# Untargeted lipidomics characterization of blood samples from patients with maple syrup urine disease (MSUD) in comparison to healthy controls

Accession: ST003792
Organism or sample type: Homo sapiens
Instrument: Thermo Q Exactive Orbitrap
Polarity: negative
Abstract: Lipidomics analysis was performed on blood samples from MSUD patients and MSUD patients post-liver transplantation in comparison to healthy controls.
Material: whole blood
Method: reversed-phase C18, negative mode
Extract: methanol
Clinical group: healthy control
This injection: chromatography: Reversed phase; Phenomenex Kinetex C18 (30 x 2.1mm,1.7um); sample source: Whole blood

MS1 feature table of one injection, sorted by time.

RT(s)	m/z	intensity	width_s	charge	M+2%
131	287.114	1.8e4	13	-	-
132	566.346	1.8e5	3	1	-
132	582.342	1.4e5	3	-	-
132	662.366	1.4e5	3	1	-
132	1101.710	7.3e4	2	-	-
132	439.343	6.3e4	5	-	-
132	509.385	4.7e4	13	-	-
132	342.247	4.6e4	3	-	-
132	1075.566	3.7e4	5	-	-
132	634.372	3.3e4	2	-	-
132	514.745	3.2e4	4	-	-
132	365.236	3.0e4	2	-	-
132	1137.640	2.6e4	5	1	87
132	264.161	2.1e4	6	-	-
132	227.014	1.5e4	3	-	-
133	550.315	2.1e5	4	1	-
133	682.394	1.7e5	2	1	-
133	1146.712	9.5e4	3	1	29
133	463.343	6.5e4	10	1	-
133	804.400	6.3e4	2	-	-
133	563.335	4.8e4	4	-	-
133	511.304	3.9e4	5	-	-
133	520.386	2.5e4	3	-	-
133	289.129	1.5e4	18	-	-
133	630.378	9.7e4	3	-	-
133	598.373	8.5e4	2	-	-
133	307.264	8.1e4	3	-	-
133	267.233	7.6e4	4	-	-
133	613.396	6.5e4	6	1	-
133	238.912	2.3e4	10	-	-
134	696.410	9.6e4	2	-	-
134	510.380	5.3e4	3	-	-
134	618.798	3.7e4	4	-	-
134	1163.652	3.5e4	4	-	-
134	648.352	3.5e4	5	-	-
134	1000.646	2.9e4	2	-	-
134	564.331	2.5e4	4	-	-
134	922.499	2.4e4	7	-	-
134	270.252	2.3e4	15	-	-
134	560.297	1.7e5	4	1	-
134	725.388	9.0e4	4	1	-
134	508.304	5.5e4	4	-	-
134	361.260	2.4e4	4	-	-
134	662.403	2.4e4	2	-	-
135	457.317	2.5e5	4	1	-
135	386.273	1.8e5	6	1	-
135	581.789	1.4e5	5	-	-
135	443.298	1.1e5	12	1	-
135	717.519	1.1e5	3	-	-
135	726.457	9.9e4	3	1	-
135	319.228	8.5e4	2	-	-
135	510.320	7.2e4	3	-	-
135	750.438	6.4e4	2	-	-
135	496.305	5.5e4	3	-	-
135	651.340	4.9e4	7	1	-
135	608.357	4.7e4	3	-	-
135	622.371	4.5e4	3	-	-
135	419.317	4.5e4	13	-	-
135	610.373	4.1e4	3	-	-
135	1161.641	3.9e4	2	-	-
135	664.347	3.0e4	7	-	-
135	674.367	2.6e4	2	-	-
135	738.456	1.7e4	3	-	-
135	171.585	1.9e5	3	-	-
135	466.330	1.3e5	2	1	-
135	609.438	8.4e4	2	1	-
135	916.519	7.3e4	17	-	-
135	475.343	7.3e4	2	-	-
135	325.166	6.5e4	7	2	-
135	526.351	4.5e4	2	-	-
135	464.314	4.4e4	3	-	-
135	217.039	3.6e4	78	-	-
135	680.414	2.8e4	5	-	-
135	497.168	2.2e4	9	-	-
135	225.113	2.1e4	22	-	-
135	947.512	2.1e4	6	-	-
135	1163.580	2.0e4	5	-	-
135	492.378	1.4e4	6	-	-
136	606.378	2.3e5	3	1	-
136	633.529	1.0e5	2	1	-
136	576.331	1.0e5	3	1	-
136	506.247	8.5e4	7	1	-
136	511.400	6.1e4	5	-	-
136	421.333	6.1e4	7	-	-
136	535.304	4.3e4	2	-	-
136	921.498	4.3e4	5	-	-
136	323.221	4.2e4	2	-	-
136	609.247	4.0e4	15	-	-
136	710.426	3.4e4	3	-	-
136	789.512	2.2e4	6	-	-
136	158.060	2.0e4	8	-	-
136	236.992	2.0e4	10	-	-
136	513.416	5.4e4	2	-	-
136	494.325	5.4e4	4	-	-
136	796.499	4.8e4	2	-	-
136	636.388	2.7e4	5	-	-
136	764.473	2.5e4	3	-	-
136	552.331	2.4e4	3	-	-
136	353.200	1.8e4	7	-	-
137	489.277	2.2e5	2	-	-
137	573.453	1.5e5	3	1	-
137	688.383	1.1e5	3	-	-
137	664.383	8.8e4	3	-	-
137	894.403	7.1e4	3	-	-
137	412.343	5.5e4	2	-	-
137	676.383	4.6e4	4	-	-
137	456.194	4.5e4	3	-	-
137	908.515	4.3e4	9	-	-
137	366.221	4.2e4	17	-	-
137	610.248	4.1e4	7	-	-
137	520.303	4.1e4	2	-	-
137	967.537	3.4e4	7	-	-
137	627.411	3.2e4	7	-	-
137	163.060	3.1e4	45	-	-
137	1101.580	3.1e4	6	-	-
137	266.151	3.0e4	5	-	-
137	150.001	3.0e4	41	-	-
137	427.322	2.9e4	2	-	-
137	191.107	2.6e4	17	-	-
137	179.055	2.4e4	13	-	-
137	160.973	2.4e4	12	-	-
137	470.261	2.3e4	11	-	-
137	507.756	2.2e4	5	-	-
137	293.212	2.1e4	11	-	-
137	149.060	2.0e4	10	-	-
137	578.347	1.8e5	5	1	-
137	377.210	1.6e5	3	-	-
137	347.220	1.6e5	3	-	-
137	892.518	1.4e5	10	1	16
137	518.287	1.3e5	3	-	-
137	678.399	1.3e5	4	1	-
137	421.245	1.2e5	3	-	-
137	224.027	1.1e5	3	-	-
137	379.158	1.0e5	3	-	-
137	207.555	9.6e4	3	-	-
137	149.008	7.4e4	4	-	-
137	493.353	7.1e4	4	-	-
137	443.239	6.0e4	3	-	-
137	873.572	5.9e4	3	-	-
137	325.238	5.5e4	3	-	-
137	240.059	5.4e4	3	-	-
137	449.327	4.6e4	6	-	-
137	565.447	3.9e4	9	-	-
137	535.401	3.8e4	4	-	-
137	1091.560	3.3e4	3	-	-
137	213.113	3.1e4	24	-	-
137	287.114	2.8e4	8	-	-
137	182.988	2.8e4	22	-	-
137	255.124	2.8e4	5	-	-
137	291.232	2.7e4	3	-	-
137	306.077	2.5e4	8	-	-
137	277.184	2.4e4	11	-	-
137	159.102	2.2e4	10	-	-
138	504.310	1.8e5	3	1	-
138	534.320	1.4e5	3	-	-
138	692.450	1.0e5	3	-	-
138	694.430	8.2e4	3	-	-
138	492.345	6.4e4	3	-	-
138	906.500	6.2e4	7	1	-
138	564.367	5.0e4	3	-	-
138	492.310	4.6e4	5	-	-
138	391.306	3.9e4	10	-	-
138	700.383	3.0e4	3	-	-
138	759.446	2.9e4	6	-	-
138	411.348	2.6e4	5	-	-
138	459.348	2.5e4	7	-	-
138	187.009	1.9e4	13	-	-
138	230.139	1.8e4	4	-	-
138	343.995	1.6e4	8	-	-
139	591.463	2.4e5	12	1	-
139	690.399	1.1e5	4	-	-
139	471.332	8.8e4	6	1	-
139	1119.590	8.0e4	4	1	-
139	899.512	7.6e4	15	-	-
139	543.297	6.3e4	3	-	-
139	914.504	5.3e4	18	-	-
139	638.403	5.3e4	3	-	-
139	965.524	5.1e4	7	-	-
139	333.265	4.9e4	6	-	-
139	692.414	4.9e4	4	-	-
139	389.270	4.4e4	6	-	-
139	589.447	4.3e4	7	-	-
139	766.488	4.0e4	5	-	-
139	146.965	3.9e4	11	-	-
139	593.287	3.5e4	7	-	-
139	896.493	3.1e4	10	-	-
139	194.905	2.8e4	8	-	-
139	843.487	2.3e4	7	-	-
140	665.355	1.4e5	6	1	14
140	594.378	9.6e4	3	1	-
140	889.491	4.1e4	6	-	-
140	552.367	3.8e4	4	-	-
140	860.492	2.6e4	9	-	-
140	719.450	1.9e4	4	-	-
140	546.319	1.8e4	3	-	-
140	433.332	1.6e5	5	1	-
140	332.174	1.5e5	5	2	-
140	421.272	8.6e4	2	-	-
140	592.362	7.3e4	3	1	-
140	491.338	7.2e4	3	-	-
